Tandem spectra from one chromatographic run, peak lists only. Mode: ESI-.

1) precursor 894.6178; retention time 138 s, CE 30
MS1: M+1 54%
'283.2603': 15
'329.2520': 10
'720.4912': 107
'720.5132': 42
'722.5182': 16
'751.5386': 11
'790.5383': 103
'790.5997': 11
'819.5800': 12
'820.5878': 1000
'830.9660': 15
'864.5841': 14

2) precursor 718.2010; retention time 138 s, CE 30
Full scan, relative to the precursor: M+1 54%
'222.9848': 428
'223.1478': 571
'223.7856': 1000
'224.1667': 429
'226.2765': 575
'227.2174': 864
'303.2280': 499

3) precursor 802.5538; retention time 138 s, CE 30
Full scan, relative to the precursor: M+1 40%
'279.2358': 17
'301.2181': 25
'303.2300': 31
'720.4867': 37
'720.5118': 14
'726.2538': 20
'728.5054': 11
'728.5550': 389
'750.5466': 108
'752.5627': 1000
'780.5898': 64
'784.5565': 93
'802.5607': 351

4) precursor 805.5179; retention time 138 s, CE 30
'280.2500': 18
'281.2527': 36
'303.2345': 28
'327.2306': 19
'448.3159': 23
'720.4745': 32
'720.5090': 29
'723.5190': 237
'728.5583': 43
'730.5887': 108
'731.5353': 25
'731.5807': 1000
'731.6324': 93
'750.5469': 29
'752.5536': 95
'753.5216': 33
'753.5589': 326
'753.5922': 18
'753.6230': 33
'755.5823': 136
'787.5433': 22
'802.5454': 15
'802.5772': 45
'805.5109': 72

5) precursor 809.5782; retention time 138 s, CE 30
'41.9982': 54
'301.2124': 58
'303.2286': 108
'305.2400': 14
'331.2538': 75
'332.2544': 45
'724.5076': 435
'724.5500': 201
'752.5234': 45
'752.5682': 1000
'752.6100': 68
'805.6154': 118
'809.5710': 59

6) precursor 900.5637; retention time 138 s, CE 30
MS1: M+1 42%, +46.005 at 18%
'301.2182': 20
'436.2773': 14
'718.1774': 12
'720.4996': 1000
'722.5085': 159
'724.5244': 12
'726.5276': 13
'750.5338': 80
'750.5738': 21
'826.6046': 20
'826.6322': 26

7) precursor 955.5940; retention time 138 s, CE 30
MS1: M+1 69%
'301.2117': 34
'397.1354': 121
'415.1433': 40
'699.3517': 109
'699.3654': 21
'722.5052': 1000
'722.5619': 21
'723.5067': 21
'723.5331': 21
'752.5339': 54
'781.5988': 93

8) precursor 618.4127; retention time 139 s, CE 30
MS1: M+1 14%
'171.1010': 194
'171.1116': 30
'199.1338': 511
'253.1020': 91
'436.2841': 191
'464.3153': 25
'618.4203': 1000

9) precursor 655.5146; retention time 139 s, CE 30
'59.0171': 143
'78.9634': 83
'102.0537': 235
'124.0224': 103
'140.0080': 192
'464.3184': 1000
'618.4105': 115

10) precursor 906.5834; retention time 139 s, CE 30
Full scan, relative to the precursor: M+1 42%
'141.0164': 70
'398.1386': 11
'466.3329': 23
'655.3257': 11
'656.3329': 22
'722.5175': 10
'723.5181': 22
'724.5154': 12
'726.5264': 51
'726.5556': 13
'726.5781': 18
'743.4954': 15
'750.5463': 1000
'765.5220': 12
'824.5443': 12
'824.5859': 81
'828.6373': 25
'832.4855': 47
'832.5490': 14

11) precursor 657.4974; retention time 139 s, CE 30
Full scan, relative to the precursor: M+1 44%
'140.0106': 6
'657.5004': 1000

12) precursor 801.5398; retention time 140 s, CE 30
'277.2125': 21
'278.2188': 26
'716.5364': 20
'724.5277': 20
'726.5430': 86
'727.5473': 1000
'740.5137': 15
'741.4971': 13
'742.5100': 10
'751.5455': 195
'801.5464': 89

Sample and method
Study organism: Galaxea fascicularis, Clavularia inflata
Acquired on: ABI Sciex 6600 TripleTOF
Run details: material: whole coral holobiont; treatment: heat stress (33 °C); time: 72 h; method: HILIC, negative mode
Title: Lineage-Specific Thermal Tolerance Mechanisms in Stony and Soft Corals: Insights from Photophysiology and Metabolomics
